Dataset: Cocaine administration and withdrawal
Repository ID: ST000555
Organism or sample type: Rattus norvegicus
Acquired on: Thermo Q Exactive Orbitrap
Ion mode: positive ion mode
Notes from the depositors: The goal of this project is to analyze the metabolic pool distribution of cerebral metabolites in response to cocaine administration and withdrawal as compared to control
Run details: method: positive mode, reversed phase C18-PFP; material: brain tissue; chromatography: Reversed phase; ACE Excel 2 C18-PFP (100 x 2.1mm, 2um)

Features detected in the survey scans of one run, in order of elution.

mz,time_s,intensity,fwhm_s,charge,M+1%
830.5,37,3.9e4,4,-,-
551.7,37,3.8e4,3,-,-
909.4,37,3.8e4,4,1,78
677.9,37,3.8e4,4,-,-
657.8,37,3.6e4,5,-,-
628.7,37,3.6e4,5,-,-
577.9,37,3.6e4,6,-,-
811.8,37,3.6e4,2,-,-
931.2,37,3.6e4,3,-,-
584.4,37,3.4e4,2,-,-
519.0,37,3.4e4,2,-,-
935.0,37,3.3e4,3,-,-
651.9,37,3.3e4,2,-,-
562.1,37,3.3e4,4,-,-
734.5,37,3.2e4,3,-,-
602.9,37,3.2e4,6,-,-
857.6,37,3.2e4,3,-,-
484.1,37,3.2e4,3,-,-
874.1,37,3.2e4,4,-,-
634.1,37,3.1e4,4,-,-
543.7,37,2.9e4,3,-,-
905.7,37,2.9e4,3,-,-
597.6,37,2.9e4,3,-,-
202.1,38,9.8e4,2,-,-
171.0,38,9.5e4,5,-,-
772.6,38,8.4e4,2,1,35
818.1,38,8.0e4,2,-,-
920.0,38,8.0e4,3,-,-
853.4,38,7.7e4,3,1,71
749.9,38,7.3e4,3,-,-
887.9,38,7.1e4,4,-,-
852.6,38,7.0e4,3,-,-
797.6,38,7.0e4,2,-,-
953.5,38,6.9e4,3,1,86
826.0,38,6.8e4,3,1,43
700.7,38,6.8e4,2,-,-
777.0,38,6.8e4,4,1,60
906.1,38,6.5e4,3,1,83
833.9,38,6.5e4,2,-,-
881.7,38,6.4e4,2,-,-
218.1,38,6.3e4,2,-,-
836.2,38,6.3e4,2,1,57
789.9,38,6.3e4,2,1,59
824.2,38,6.3e4,3,-,-
688.3,38,6.2e4,2,1,61
748.6,38,6.2e4,3,-,-
485.1,38,6.2e4,3,-,-
617.7,38,6.2e4,2,-,-
956.2,38,6.0e4,2,1,70
873.7,38,6.0e4,3,-,-
548.6,38,5.9e4,3,1,47
775.4,38,5.9e4,3,-,-
809.6,38,5.9e4,3,-,-
992.7,38,5.8e4,2,1,60
737.4,38,5.8e4,3,1,41
732.7,38,5.7e4,3,1,63
916.6,38,5.7e4,4,1,86
673.8,38,5.7e4,2,1,58
869.2,38,5.6e4,3,-,-
938.6,38,5.6e4,2,-,-
875.1,38,5.6e4,2,1,61
972.4,38,5.6e4,4,-,-
891.1,38,5.6e4,2,-,-
754.7,38,5.5e4,2,-,-
965.7,38,5.5e4,3,-,-
977.4,38,5.5e4,3,-,-
923.2,38,5.5e4,2,1,79
564.0,38,5.5e4,2,-,-
731.4,38,5.4e4,4,-,-
989.2,38,5.3e4,2,-,-
813.0,38,5.2e4,4,1,60
898.5,38,5.2e4,3,-,-
971.2,38,5.2e4,3,-,-
567.9,38,5.2e4,2,-,-
755.7,38,5.2e4,3,1,75
98.2,38,5.1e4,2,-,-
867.9,38,5.0e4,3,-,-
844.0,38,5.0e4,3,-,-
727.8,38,5.0e4,4,1,65
937.8,38,5.0e4,3,-,-
814.9,38,4.9e4,1,1,80
901.5,38,4.9e4,2,-,-
521.8,38,4.9e4,3,-,-
765.8,38,4.9e4,2,-,-
883.4,38,4.8e4,3,1,84
752.4,38,4.6e4,2,-,-
940.3,38,4.6e4,3,1,70
681.3,38,4.6e4,3,-,-
516.7,38,4.5e4,3,-,-
819.4,38,4.5e4,4,-,-
639.6,38,4.5e4,4,-,-
741.8,38,4.5e4,3,-,-
844.9,38,4.5e4,5,-,-
793.6,38,4.5e4,3,-,-
840.4,38,4.4e4,4,-,-
943.9,38,4.3e4,3,-,-
685.0,38,4.3e4,2,-,-
847.2,38,4.3e4,3,-,-
534.9,38,4.3e4,2,-,-
715.7,38,4.3e4,3,-,-
